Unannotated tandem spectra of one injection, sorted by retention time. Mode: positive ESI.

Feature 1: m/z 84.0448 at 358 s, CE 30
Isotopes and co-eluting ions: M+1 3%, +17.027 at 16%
mz,intensity
84.0448,999
56.0502,213
55.0550,16
57.0342,9
53.0029,9

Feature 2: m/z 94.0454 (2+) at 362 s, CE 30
mz,intensity
71.0296,999
80.0348,562
91.0546,448
53.0394,213
82.5375,201
105.0449,136
71.5300,133
59.5218,112
68.5269,104
67.0548,81
80.5353,77
92.0578,61
72.0285,56
78.0373,52
91.5426,50
96.0527,49
81.0336,47
87.0426,41
100.0246,39
118.0348,38
62.0244,38
83.0388,17
89.0400,15
65.0391,12
89.5453,12
83.5361,11
50.5164,11
77.0390,11
51.0237,11
54.0427,10

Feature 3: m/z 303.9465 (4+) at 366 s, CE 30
mz,intensity
86.0969,999
129.1021,539
143.1177,364
84.0813,353
199.1805,230
201.1233,204
408.7505,186
226.8930,174
591.3448,174
463.2498,129
185.1645,94
187.1439,82
291.1669,57
349.2253,57
113.0600,56
204.1340,55
779.5085,55
226.1554,55
488.5670,51
87.1000,51
130.0858,48
111.1173,47
400.2374,46
248.8814,46
200.1840,45
1166.3706,43
93.4739,43
363.2058,42
873.8345,42
116.0704,42
1181.1625,41
132.1019,40
213.1595,40
202.8994,39
85.1013,36
121.9555,35

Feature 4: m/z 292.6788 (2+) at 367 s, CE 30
mz,intensity
72.0814,999
485.2835,223
70.0657,162
428.2610,151
275.2007,108
486.2815,85
55.0550,75
214.6344,42
129.1019,36
149.0237,26
157.0968,26
215.1333,25
237.1345,25
92.6760,24
147.1160,23
314.1795,23
73.0848,23
175.6586,23
86.0969,22
92.5205,22
484.1287,22
75.9719,21
466.2802,21
149.0970,20
112.0869,20
94.1391,20
121.2207,19
78.9378,18
64.2299,17
52.8230,17
76.4138,17
61.0508,17
69.0340,16

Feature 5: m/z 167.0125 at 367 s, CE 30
mz,intensity
120.0809,999
149.0232,227
84.9602,200
121.0842,145
102.9705,61
120.9809,34
131.0491,32
143.9967,26
149.0600,23
142.9667,20
103.0544,20
107.0496,19
124.0508,16
144.9653,14
126.0549,13
150.0271,13
139.0866,13
125.9857,11
125.9639,11
108.0445,10

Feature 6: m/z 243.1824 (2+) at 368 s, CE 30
mz,intensity
193.1384,999
102.0916,472
202.1072,276
345.2379,273
123.1168,230
193.6400,227
243.1828,210
85.0652,156
302.1959,116
57.0706,115
173.1228,111
62.0607,102
164.6094,90
215.1516,82
81.0704,67
324.2165,66
346.2410,51
67.0548,31
173.6245,28
194.1411,25
203.1102,24
103.0947,24
162.0758,23
128.1067,19
215.6539,18
124.1200,18
424.3079,17
184.1694,16
72.0448,15
145.0493,14
303.1995,13
325.2209,13
284.1837,13
92.6732,13
186.1302,12
95.0856,11

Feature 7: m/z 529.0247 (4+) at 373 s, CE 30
mz,intensity
226.1181,999
183.1493,771
209.0918,737
243.1458,707
453.2823,686
217.0818,588
313.1858,542
656.3629,538
436.2562,528
195.1127,489
323.1700,464
199.0703,459
187.0709,455
543.2754,428
211.1439,427
325.1877,419
208.1083,412
240.1339,402
785.4082,402
442.2287,356
240.0972,333
212.1034,317
340.1972,317
258.1081,308
424.2208,306
638.3525,303
368.1931,302
274.1029,298
308.1604,291
497.2390,267
216.1338,263
185.0922,261
913.4669,257
454.2818,256
170.0447,249
1042.5095,249

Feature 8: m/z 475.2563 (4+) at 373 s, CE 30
mz,intensity
340.1984,999
226.1185,852
240.1338,845
453.2820,715
323.1710,696
436.2567,672
313.1864,633
183.1490,624
403.2307,612
243.1446,604
208.1080,602
222.1237,577
240.0972,556
257.1244,546
386.2027,510
656.3574,496
543.2776,476
785.4016,434
497.2333,300
213.1470,299
308.1588,297
209.0925,273
532.2717,273
424.2210,266
211.1447,257
181.1331,222
643.3109,218
187.1443,216
275.1349,215
258.1084,215
368.1926,201
1164.3104,200
216.1335,199
638.3521,196
325.1866,196
625.2969,195

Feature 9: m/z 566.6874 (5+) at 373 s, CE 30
mz,intensity
845.4351,999
480.2433,736
585.3113,709
528.7689,703
313.1869,687
831.3896,656
471.7347,647
217.0813,619
543.2784,544
442.2330,508
619.3043,352
656.3620,350
240.1344,339
424.2173,326
846.4363,316
959.4803,309
717.3407,303
1164.1656,299
480.7454,298
195.1131,297
785.3978,274
585.8157,270
778.3823,261
529.2715,255
471.2366,254
514.2667,228
601.2949,225
213.1256,221
814.3691,219
386.2042,217
1086.5566,216
638.3481,216
641.3373,216
240.0987,215
699.3346,208
274.1039,206

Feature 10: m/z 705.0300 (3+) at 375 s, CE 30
mz,intensity
226.1184,999
183.1492,879
209.0920,853
313.1863,653
243.1454,636
619.3028,507
325.1872,500
208.1077,452
211.1446,434
187.0714,424
308.1589,415
656.3647,397
543.2753,362
212.1030,361
258.1088,348
625.2958,341
830.8999,333
785.4042,330
442.2290,328
831.4048,308
424.2183,308
217.0820,308
184.1082,297
240.1341,289
187.1437,284
1005.4513,278
436.2557,261
453.2812,254
748.3508,251
216.1343,248
1042.5060,241
858.4016,237
497.2369,232
643.3071,227
685.3497,222
198.1239,221

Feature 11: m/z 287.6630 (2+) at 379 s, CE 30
mz,intensity
86.0969,999
183.0288,921
84.0812,384
132.1018,299
147.1128,147
131.0491,111
213.1237,102
70.0660,90
184.0319,88
208.0715,77
130.0859,75
355.1608,50
129.1027,43
372.1878,38
297.1196,35
176.6021,32
92.6737,30
443.2229,29
364.6079,28
203.1391,27
231.1004,26
263.1216,23
167.1188,22
209.0540,22
398.1056,22
84.5535,21
424.9380,21
113.0347,20
85.5116,19
119.5832,19
84.1592,19
87.0999,18
238.0857,18
108.0125,18
53.9407,16

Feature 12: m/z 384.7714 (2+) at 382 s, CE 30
mz,intensity
334.7269,999
284.6827,699
384.7720,614
335.2288,478
234.1772,383
184.1331,373
285.1834,340
264.6677,225
234.6792,211
193.1387,197
314.7099,174
85.0656,164
123.1174,153
143.0943,128
202.1079,119
184.1703,110
70.0660,110
57.0708,107
628.4200,56
327.2286,56
528.3281,53
184.6344,51
84.0814,48
265.1698,47
306.6973,45
86.0971,40
193.6397,40
302.1963,39
367.2567,39
245.1492,36
335.7314,32
129.1023,31
585.3670,31
235.1806,30
83.0860,29
277.6740,28

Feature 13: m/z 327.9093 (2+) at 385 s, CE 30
mz,intensity
86.0968,999
72.0813,904
110.0714,380
70.0658,370
98.9845,159
55.0550,123
129.1023,117
92.6732,108
121.0288,99
84.0813,96
648.4592,78
344.8183,77
404.9851,73
593.2745,70
120.1006,70
100.6612,69
310.1286,69
112.7718,68
84.1692,64
120.0803,62
56.8385,59
75.2359,52

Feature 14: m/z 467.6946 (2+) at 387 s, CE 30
mz,intensity
148.0602,999
102.0552,434
104.0532,421
130.0500,367
129.1022,361
84.0448,307
84.0812,286
213.0869,275
585.2516,211
70.0657,203
219.0968,172
344.1258,161
226.1181,107
244.1287,85
86.0973,71
415.1628,68
92.6718,67
586.2496,44
92.6771,38
411.1870,33
72.0815,31
110.0971,30
88.0398,29
355.1597,28
402.6830,26
280.1635,25
82.8118,24
472.2211,23
320.9180,21
598.3512,19
501.1935,19
350.1084,19
373.1768,19
108.4996,18
334.1657,17
73.4140,17

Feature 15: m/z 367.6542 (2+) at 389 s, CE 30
mz,intensity
60.0452,999
188.0705,932
102.0552,899
70.0657,835
229.0965,721
129.1022,694
130.0499,589
332.1117,571
362.1389,417
213.0866,388
104.0533,369
84.0813,313
276.1228,271
56.0502,270
150.0583,266
226.1185,192
112.0396,187
349.1376,185
202.0865,176
130.0652,171
144.0809,170
133.0313,168
258.1123,168
88.0399,166
218.0659,163
265.0866,100
333.1162,94
120.0811,88
230.0808,79
303.1356,76
146.0606,72
331.1274,72
72.0816,70
156.0801,66
235.1091,65
61.0113,54

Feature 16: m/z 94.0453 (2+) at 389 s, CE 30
mz,intensity
71.0297,999
80.0349,500
91.0546,397
82.5375,210
53.0394,157
71.5301,137
59.5218,115
68.5269,105
105.0451,93
80.5354,89
78.0375,67
92.0580,63
67.0550,63
118.0351,62
72.0284,58
91.5426,53
81.0337,41
100.0245,34
62.0245,33
96.0529,30
83.0383,29
77.0392,25
87.0427,24
83.5362,13
50.5164,13
89.0399,12
77.0090,12
96.0446,11
72.0319,11

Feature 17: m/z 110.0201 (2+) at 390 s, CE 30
mz,intensity
87.0044,999
96.0096,337
131.9742,218
113.9638,207
98.5123,169
69.0705,117
87.5061,56
97.0098,55
94.0122,45
82.0656,36
55.0550,34
77.9991,33
86.0068,26
88.0044,25
68.0501,23
67.0549,23
154.9901,21
90.9482,18
72.9377,17
66.4912,17
96.5117,17
88.0235,14
105.0150,13
86.5056,13
107.5175,13
83.0608,11
99.0134,11
110.0204,11
95.0121,10

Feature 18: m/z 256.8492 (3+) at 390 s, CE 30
mz,intensity
86.0968,999
72.0813,831
140.0681,563
129.1026,441
92.6737,341
84.0812,298
226.1544,296
143.1181,296
89.0604,288
182.0963,256
228.1010,231
70.0658,213
372.2597,202
210.0909,199
185.1651,115
133.0858,115
239.1490,110
199.1803,98
85.0656,73
211.1424,73
196.0969,64
213.1587,63
123.1169,61
377.2411,60
78.9307,57
95.7541,57
276.2670,55
91.5299,52
150.0648,51
95.0862,51
85.7426,50
114.5920,49
79.5955,46
90.7700,45
64.0363,45
73.7247,44

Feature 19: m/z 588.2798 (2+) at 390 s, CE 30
mz,intensity
116.0707,999
203.1027,183
147.1127,145
84.0812,134
86.0968,91
185.0922,86
213.1232,82
130.0864,74
254.1135,63
410.2038,57
129.1022,57
443.2237,54
297.1189,51
136.0618,49
157.0605,30
117.0744,28
426.1983,25
556.3091,23
112.0503,21
758.3624,21
382.2079,20
612.2606,20
167.1179,19
525.2293,18
204.1059,17
198.0871,16
292.1271,16
759.3661,16
443.2816,15
268.0912,15
508.0772,14
92.6758,13
186.0891,12
152.0560,12
226.0828,12
92.2871,12

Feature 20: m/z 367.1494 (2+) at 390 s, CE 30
mz,intensity
229.0968,999
188.0705,779
332.1123,663
276.1228,342
258.1121,303
156.0807,225
349.1393,219
144.0804,183
218.0652,166
202.0868,156
331.1277,142
70.0657,134
60.0451,111
130.0654,107
132.0808,105
303.1328,93
131.0338,90
296.0912,86
230.0806,82
230.1010,77
333.1149,73
271.1078,69
146.0602,69
129.1024,65
247.1073,64
102.0553,60
130.0499,59
189.0742,56
205.0968,56
240.1007,54
254.0811,48
168.0805,47
183.0913,47
85.0287,44
313.1192,44
103.0392,44

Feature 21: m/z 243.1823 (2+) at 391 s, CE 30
mz,intensity
102.0916,999
302.1956,623
123.1169,481
243.1845,340
62.0607,276
197.1291,214
86.0968,211
112.0509,146
104.1072,117
70.0658,71
424.3064,62
84.0812,60
84.0449,55
128.1067,52
221.6712,48
132.1015,47
198.1480,47
225.1221,46
115.0873,41
81.0703,40
373.9061,37
109.1018,37
128.0711,36
103.0949,35
425.3133,34
58.0658,33
184.1692,33
97.1018,31
288.5869,30
123.5812,29
95.8273,28
54.4871,25
58.4759,24
56.6338,23
50.5073,23
56.5067,22

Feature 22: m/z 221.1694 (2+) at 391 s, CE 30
mz,intensity
102.0916,999
258.1697,829
123.1169,610
221.1695,571
58.0659,489
203.1025,360
62.0608,280
104.1072,279
302.1957,194
380.2793,169
81.0703,125
259.1729,117
140.1433,88
162.0758,85
163.0752,60
124.1203,54
103.0949,49
84.0813,48
90.0555,38
128.1070,36
303.1995,32
381.2833,30
178.1222,26
144.0655,25
424.3051,24
204.1057,22
57.0706,20
119.0496,20
95.0857,18
59.0692,12
67.0548,11
204.0670,10
92.6739,10

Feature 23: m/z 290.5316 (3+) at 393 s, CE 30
mz,intensity
86.0968,999
72.0813,786
143.1177,487
129.1022,407
199.1803,351
226.1546,285
248.1611,197
473.3073,151
70.0655,138
185.1648,131
84.0812,128
92.6721,97
74.0605,77
354.2497,71
171.1124,70
213.1601,68
237.1566,64
87.1001,61
227.1769,38
140.1068,37
122.9246,33
257.1967,33
474.3122,32
73.0846,31
144.1212,31
127.0388,29
376.2553,25
122.0274,25
211.1441,24
227.1571,23
200.1826,20
230.1498,18
102.0559,18
120.0655,17
341.7839,17
160.1083,17

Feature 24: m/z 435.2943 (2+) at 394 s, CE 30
mz,intensity
143.1178,999
86.0968,823
72.0813,652
226.1548,604
129.1024,568
171.1130,526
70.0657,359
248.1616,340
473.3070,236
354.2485,208
149.0232,196
199.1801,187
284.1968,110
84.0812,86
339.2373,66
257.1985,61
92.6738,60
664.7219,59
128.4080,55
732.5014,54
520.3594,52
817.6078,52
215.4042,50
469.5072,49
217.8525,49
99.0919,49
144.3661,47
180.9150,47
71.0862,46
74.0603,46
122.0271,41
130.0314,41
116.3866,40
74.3992,40
75.8005,39
80.3225,39

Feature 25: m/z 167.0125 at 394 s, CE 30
mz,intensity
120.0809,999
149.0232,407
84.9601,376
121.0842,148
102.9705,105
120.9809,64
143.9966,45
131.0488,39
142.9671,34
144.9661,31
149.0710,27
125.9859,26
143.9755,25
126.0550,24
140.0708,24
107.0494,24
121.0655,24
125.9636,24
139.0863,23
149.0595,23
150.0540,22
124.0510,22
150.0269,22
138.9914,22
103.0544,21
108.0445,21
122.0601,20
125.0709,19
127.0391,18
94.0654,17
138.0549,16
162.0074,13
149.0957,13
107.0855,13
127.0501,12

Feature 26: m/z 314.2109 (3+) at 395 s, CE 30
mz,intensity
86.0968,999
72.0813,772
143.1178,470
129.1022,380
199.1801,318
255.1340,282
70.0657,249
314.2077,221
226.1544,210
185.1642,173
272.6755,173
544.3463,171
84.0812,128
213.1592,97
354.2493,90
319.1956,45
92.6764,45
193.1391,44
87.1002,38
257.1970,34
116.0704,33
171.1123,32
227.1770,27
92.6713,27
923.8790,26
269.1877,25
301.1913,25
102.0917,25
236.0395,23
87.5953,21
303.7541,21
101.9239,20
121.6392,19

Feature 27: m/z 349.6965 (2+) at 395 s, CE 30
mz,intensity
70.0657,999
389.2175,239
181.1150,196
195.1128,163
213.1232,119
292.1665,83
86.0969,70
361.2234,62
390.2189,58
229.0957,56
72.0812,52
181.6170,49
188.0708,30
116.0706,28
71.0692,27
126.0552,23
84.0813,20
243.6379,18
359.3702,15
202.0862,14
138.9584,12
69.4132,12
55.9295,11

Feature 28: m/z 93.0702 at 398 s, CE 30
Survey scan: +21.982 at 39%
mz,intensity
93.0703,999
91.0546,891
71.0297,699
80.0349,367
53.0394,326
78.0374,44
81.0339,35
77.0391,33
87.0428,17
89.0402,17
51.0237,13
65.0395,10
62.0242,9

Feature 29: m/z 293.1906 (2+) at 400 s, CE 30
mz,intensity
202.1075,999
243.1463,684
143.0939,431
123.1169,371
193.1384,224
85.0652,220
243.6482,217
145.0495,170
302.1972,166
445.2523,160
57.0706,133
162.0757,113
81.0704,102
293.1890,95
275.1996,57
324.2158,56
70.0659,55
149.0237,51
245.1492,49
147.0439,48
214.6161,47
124.1204,45
67.0550,43
223.1310,42
203.1108,40
143.5950,40
193.6398,40
184.1322,39
244.1497,36
107.0854,35
84.0812,34
95.0863,33
165.1076,29
149.3325,28
147.1166,27
108.0335,27

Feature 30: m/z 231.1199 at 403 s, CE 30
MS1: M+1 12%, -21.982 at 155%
mz,intensity
231.1201,999
72.0450,21
174.1279,19
189.0737,11
84.0812,11
86.0971,10
130.0863,10
72.0814,9
189.0908,8
146.0599,7

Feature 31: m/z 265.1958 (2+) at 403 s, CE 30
mz,intensity
102.0917,999
346.2228,592
123.1171,519
146.1174,476
122.0719,300
302.1978,284
265.1967,250
205.0865,247
92.6734,138
86.0970,121
62.0609,118
84.0810,112
81.0705,111
206.0891,91
144.1031,89
106.0865,76
149.0235,69
144.0484,67
202.1070,66
337.7802,55
72.0815,55
95.4655,55
78.7907,53
165.6094,53
50.0169,52
95.2006,51
97.0659,51
54.4593,49
60.3351,48
54.2813,44
50.0062,41

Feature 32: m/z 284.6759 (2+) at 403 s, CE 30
mz,intensity
116.0708,999
70.0657,643
86.0969,544
84.0812,344
129.1021,205
226.1183,108
243.1452,87
340.1976,77
323.1710,77
267.1133,73
211.1686,44
208.1076,43
181.1339,40
183.1496,36
103.0392,28
117.0749,27
279.0656,25
71.0688,23
112.4733,22
197.1637,22
393.8637,21
209.0916,20
89.3825,20
74.7169,18
142.2893,18
134.9732,17
78.6708,17
67.4004,17
69.0709,17
247.9797,17
200.7370,16
61.9197,16
72.0813,15
63.5724,14

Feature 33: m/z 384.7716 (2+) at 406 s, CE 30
mz,intensity
102.0916,999
585.3745,175
123.1169,167
202.1072,96
384.7716,84
586.3778,65
62.0607,61
284.1857,55
128.1071,47
234.1776,47
81.0704,46
103.0949,38
184.1696,30
302.1960,27
193.1384,26
84.0812,23
402.2099,20
467.3448,16
234.6791,14
485.3608,13
166.1590,11
386.2722,11
324.2167,11

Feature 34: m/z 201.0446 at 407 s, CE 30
mz,intensity
154.0417,999
156.0387,266
155.0452,141
118.0654,17
119.0733,13

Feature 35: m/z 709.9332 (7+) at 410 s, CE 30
mz,intensity
585.2488,999
831.4020,718
916.3687,677
544.2069,624
656.3620,604
830.9053,558
442.2306,523
785.4052,517
355.1604,507
716.2870,486
1042.5066,484
787.3155,474
344.1272,431
543.2759,431
424.2183,408
822.3939,404
619.3052,363
913.4646,356
917.3652,346
901.4657,337
907.4626,333
1239.6340,329
977.5235,324
625.2916,318
773.8956,315
821.9000,315
769.8812,315
1176.5238,307
586.2504,307
638.3510,303
914.4523,287
950.4893,286
901.7947,285
1043.4989,281
373.1714,280
514.2612,279

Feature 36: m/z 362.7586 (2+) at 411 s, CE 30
mz,intensity
102.0916,999
202.1073,289
123.1168,260
541.3485,195
58.0659,182
362.7588,177
140.1431,156
341.2422,144
62.0608,100
81.0705,95
70.0657,72
84.0814,71
212.1645,67
542.3528,65
86.0969,64
284.1850,57
585.3723,52
72.0814,48
423.3207,28
92.6707,27
92.6763,26
203.1108,23
319.1599,22
103.0946,21
128.1069,21
129.1019,20
124.1202,19
258.1704,17
159.0266,17
95.0855,15
117.8524,14
137.7026,14
133.2249,13
57.0707,13
76.9545,12
77.5117,12

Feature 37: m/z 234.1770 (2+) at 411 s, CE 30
mz,intensity
193.1386,999
202.1071,495
102.0918,289
211.9408,192
193.6403,186
123.1170,140
62.0608,118
88.0220,108
118.0862,103
104.1071,97
324.2167,93
216.1385,49
188.1079,46
193.0483,45
193.9293,45
131.9744,37
203.1108,37
122.0267,32
84.0814,30
113.9636,29
102.8639,28
188.9260,27
81.0707,26
217.1227,25
105.0704,25
189.1280,24
177.3884,23
156.4540,23
130.0862,22
113.2394,22
123.5896,22
256.7763,21
51.4875,19
63.8938,17
55.6686,16

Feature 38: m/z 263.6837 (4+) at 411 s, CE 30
mz,intensity
123.1169,999
202.1072,893
102.0916,718
193.1384,659
86.0969,537
143.0941,484
302.1957,465
132.1020,435
81.0704,331
134.1066,261
246.1223,225
85.0653,215
345.2388,175
245.1502,173
133.1053,172
234.1771,167
145.0495,164
84.0814,149
164.6096,146
193.6400,140
162.0764,140
87.1002,137
227.1396,130
324.2171,126
200.1177,115
184.1339,113
243.1463,112
284.1859,110
303.1994,107
203.1099,106
142.0321,58
124.1202,55
223.8219,53
84.0450,52
143.5955,51
205.0853,50

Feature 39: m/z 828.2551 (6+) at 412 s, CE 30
mz,intensity
830.9047,999
831.4037,959
916.3657,608
1005.4406,554
544.2061,539
619.3046,479
822.4003,463
585.2470,441
787.3204,440
355.1598,431
656.3644,423
936.4754,419
907.4709,417
344.1275,412
778.3832,411
831.9060,400
769.8872,396
1042.5079,388
901.4600,376
901.8026,374
748.3433,369
1239.6373,369
821.9031,365
785.4034,365
876.4023,363
769.4020,362
442.2324,352
1660.8026,349
907.8061,345
902.1366,331
769.6451,324
935.9765,322
950.8204,319
514.2621,316
917.3653,313
859.3835,310

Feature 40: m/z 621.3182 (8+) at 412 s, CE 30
mz,intensity
585.2520,999
585.3755,700
656.3633,493
716.2833,487
442.2316,482
544.2054,430
344.1272,429
916.3693,427
785.4023,426
586.2520,354
543.2776,350
787.3120,346
1042.5089,325
355.1617,315
514.2635,310
424.2190,304
525.2675,293
907.4669,283
959.5226,257
628.3741,251
638.3526,248
958.5293,242
913.4679,233
713.8618,228
373.1718,228
415.1656,224
901.4620,218
907.8069,215
625.2935,214
497.2375,205
914.4576,203
639.3504,196
601.3029,196
749.4050,193
902.4717,190
1043.5150,189

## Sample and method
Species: Mus musculus
MS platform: Thermo Q Exactive Orbitrap
This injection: material: kidney; strain: C57BL/6; treatment: unilateral ischemia-reperfusion (UIR); time: day 21 after surgery; method: positive mode
Title: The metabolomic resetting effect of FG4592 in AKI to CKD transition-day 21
